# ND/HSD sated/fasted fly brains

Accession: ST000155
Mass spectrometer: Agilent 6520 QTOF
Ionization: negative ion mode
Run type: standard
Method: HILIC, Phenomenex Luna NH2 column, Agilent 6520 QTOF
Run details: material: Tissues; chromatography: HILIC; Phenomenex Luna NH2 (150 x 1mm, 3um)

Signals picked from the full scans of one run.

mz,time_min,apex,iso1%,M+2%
177.041,30.30,8.7e2,-,-
293.180,30.30,6.2e2,-,-
254.904,30.30,5.7e2,-,-
520.849,30.31,9.1e2,-,-
499.842,30.31,8.6e2,-,-
196.902,30.31,7.6e2,-,-
430.836,30.33,9.5e2,-,-
138.937,30.38,8.6e2,-,-
253.023,30.38,6.0e2,-,-
209.935,30.40,7.4e2,-,-
595.786,30.40,6.4e2,-,-
339.897,30.43,6.6e2,-,-
413.823,30.45,8.9e2,-,-
434.969,30.45,7.5e2,-,-
199.168,30.45,5.4e2,-,-
517.852,30.46,1.4e3,-,-
356.994,30.48,8.6e2,-,-
596.812,30.48,6.0e2,-,-
637.783,30.48,5.8e2,-,-
691.976,30.50,9.8e2,-,-
1030.010,30.50,8.8e2,-,-
214.912,30.50,8.1e2,-,-
270.883,30.51,1.3e3,-,-
364.889,30.51,8.0e2,-,-
537.805,30.53,6.1e2,-,-
254.907,30.55,7.1e2,-,-
283.264,30.56,1.3e3,-,-
477.835,30.56,1.0e3,50,-
958.973,30.56,7.5e2,-,-
314.900,30.56,6.7e2,-,-
114.928,30.56,6.2e2,-,-
430.835,30.58,1.1e3,-,-
173.078,30.58,7.1e2,-,-
196.904,30.58,6.8e2,-,-
212.914,30.58,6.3e2,-,-
134.973,30.58,6.1e2,-,-
516.799,30.58,5.9e2,-,-
656.789,30.60,1.0e3,-,-
209.068,30.60,6.2e2,-,-
517.855,30.61,1.3e3,-,-
413.824,30.61,8.3e2,-,-
691.970,30.63,6.9e2,-,-
413.875,30.65,7.3e2,-,-
490.805,30.65,6.9e2,-,-
435.084,30.66,1.4e3,-,-
165.021,30.66,9.1e2,-,-
285.044,30.66,8.8e2,-,-
272.881,30.66,6.6e2,-,-
257.924,30.68,1.4e3,-,-
285.047,30.68,1.2e3,-,-
439.876,30.68,8.9e2,-,-
417.070,30.68,7.6e2,-,-
174.059,30.68,6.7e2,-,-
199.168,30.68,6.4e2,-,-
655.793,30.70,6.0e2,-,-
596.812,30.70,5.9e2,-,-
560.803,30.71,6.2e2,-,-
594.777,30.73,1.2e3,-,-
577.818,30.73,1.1e3,-,-
247.050,30.73,6.8e2,-,-
983.996,30.75,1.1e3,-,-
354.855,30.75,6.9e2,-,-
371.867,30.75,6.4e2,-,-
168.963,30.75,6.4e2,-,-
358.877,30.76,7.7e2,-,-
435.079,30.76,6.7e2,-,-
353.857,30.76,6.5e2,-,-
499.841,30.76,6.2e2,-,-
656.792,30.78,9.5e2,-,-
176.931,30.78,6.6e2,-,-
431.834,30.78,5.6e2,-,-
356.847,30.78,5.4e2,-,-
285.100,30.80,1.3e3,-,-
477.840,30.80,9.9e2,-,-
233.045,30.83,1.0e3,-,-
177.041,30.83,8.4e2,-,-
173.076,30.83,6.6e2,-,-
235.180,30.85,1.0e3,-,-
186.972,30.85,9.1e2,-,-
374.853,30.85,6.3e2,-,-
152.931,30.86,7.7e2,-,-
490.799,30.86,7.0e2,-,-
214.911,30.88,9.2e2,-,-
1031.976,30.91,7.0e2,-,-
171.139,30.93,1.1e3,-,-
330.916,30.95,7.5e2,-,-
501.841,30.95,7.1e2,-,-
254.907,30.95,6.9e2,-,-
129.091,30.95,5.7e2,-,-
1000.924,30.96,1.4e3,-,-
283.262,30.96,1.0e3,-,-
358.881,30.96,8.9e2,-,-
413.872,30.96,7.7e2,-,-
1015.985,30.96,7.6e2,-,-
253.023,30.98,6.0e2,-,-
490.803,31.00,7.1e2,-,-
553.819,31.00,6.4e2,-,-
285.099,31.01,1.4e3,-,-
517.852,31.01,1.2e3,-,-
209.934,31.01,6.9e2,-,-
209.070,31.01,5.4e2,-,-
639.783,31.03,5.9e2,-,-
227.202,31.05,7.7e2,-,-
137.937,31.05,5.6e2,-,-
256.235,31.05,5.5e2,-,-
94.982,31.06,5.7e2,-,-
274.878,31.10,1.2e3,-,-
356.995,31.10,1.2e3,-,-
270.884,31.11,1.2e3,-,-
612.787,31.11,7.2e2,-,-
413.876,31.13,8.6e2,-,-
520.847,31.13,7.8e2,-,-
516.801,31.13,6.7e2,-,-
311.907,31.15,8.2e2,-,-
519.849,31.16,9.3e2,-,-
199.171,31.16,7.1e2,-,-
177.043,31.16,6.7e2,-,-
553.822,31.16,6.4e2,-,-
176.928,31.16,5.7e2,-,-
205.160,31.16,5.6e2,-,-
194.940,31.18,1.4e3,-,-
612.781,31.20,7.4e2,-,-
253.020,31.20,7.4e2,-,-
272.878,31.20,6.5e2,-,-
1030.003,31.21,9.0e2,-,-
120.038,31.21,7.9e2,-,-
150.937,31.23,1.0e3,-,-
235.182,31.23,9.2e2,-,-
416.872,31.23,8.7e2,-,-
287.912,31.23,7.4e2,-,-
374.851,31.23,6.4e2,-,-
247.047,31.25,9.2e2,-,-
253.023,31.25,9.2e2,-,-
173.077,31.25,6.5e2,-,-
121.030,31.26,1.2e3,-,-
430.834,31.26,1.0e3,-,-
138.940,31.26,6.9e2,-,-
442.868,31.26,5.7e2,-,-
353.860,31.26,5.5e2,-,-
186.974,31.28,1.4e3,-,-
209.067,31.28,7.5e2,-,-
212.073,31.28,6.0e2,-,-
212.912,31.28,5.9e2,-,-
214.913,31.30,1.0e3,-,-
612.790,31.30,6.1e2,-,-
233.044,31.35,8.1e2,-,-
499.841,31.35,8.0e2,-,-
260.918,31.36,6.3e2,-,-
580.817,31.38,7.5e2,-,-
656.794,31.40,8.5e2,-,-
212.918,31.40,7.3e2,-,-
205.161,31.40,5.7e2,-,-
448.989,31.41,5.4e2,-,-
380.904,31.43,8.4e2,-,-
554.817,31.43,6.9e2,-,-
577.818,31.45,1.2e3,-,-
294.889,31.46,9.1e2,-,-
285.048,31.48,1.1e3,-,-
399.862,31.48,9.4e2,-,-
358.879,31.48,7.9e2,-,-
193.055,31.50,1.1e3,-,-
374.855,31.50,6.1e2,-,-
612.781,31.51,6.8e2,-,-
196.904,31.51,6.2e2,-,-
254.903,31.51,5.5e2,-,-
287.909,31.53,7.1e2,-,-
520.846,31.53,6.4e2,-,-
194.938,31.55,1.3e3,-,-
259.922,31.55,1.0e3,-,-
59.015,31.55,8.0e2,-,-
247.046,31.55,7.9e2,-,-
958.972,31.55,7.9e2,-,-
173.076,31.55,5.4e2,-,-
199.172,31.56,6.1e2,-,-
227.203,31.56,6.0e2,-,-
199.168,31.58,6.1e2,-,-
997.013,31.60,1.2e3,-,-
177.042,31.60,8.2e2,-,-
198.955,31.60,5.5e2,-,-
330.913,31.61,6.3e2,-,-
311.909,31.63,7.6e2,-,-
257.925,31.65,1.1e3,-,-
233.047,31.65,9.4e2,-,-
260.916,31.65,5.9e2,-,-
958.966,31.66,6.6e2,-,-
176.931,31.66,5.5e2,-,-
253.022,31.70,8.1e2,-,-
247.054,31.70,6.9e2,-,-
137.936,31.70,5.6e2,-,-
1030.010,31.71,9.3e2,-,-
596.816,31.71,5.6e2,-,-
984.001,31.73,8.6e2,-,-
727.994,31.73,5.6e2,-,-
435.085,31.75,9.2e2,-,-
364.889,31.75,6.3e2,-,-
417.071,31.75,6.0e2,-,-
656.787,31.76,8.3e2,54,-
413.861,31.80,6.9e2,-,-
260.918,31.81,7.3e2,-,-
380.905,31.85,7.1e2,-,-
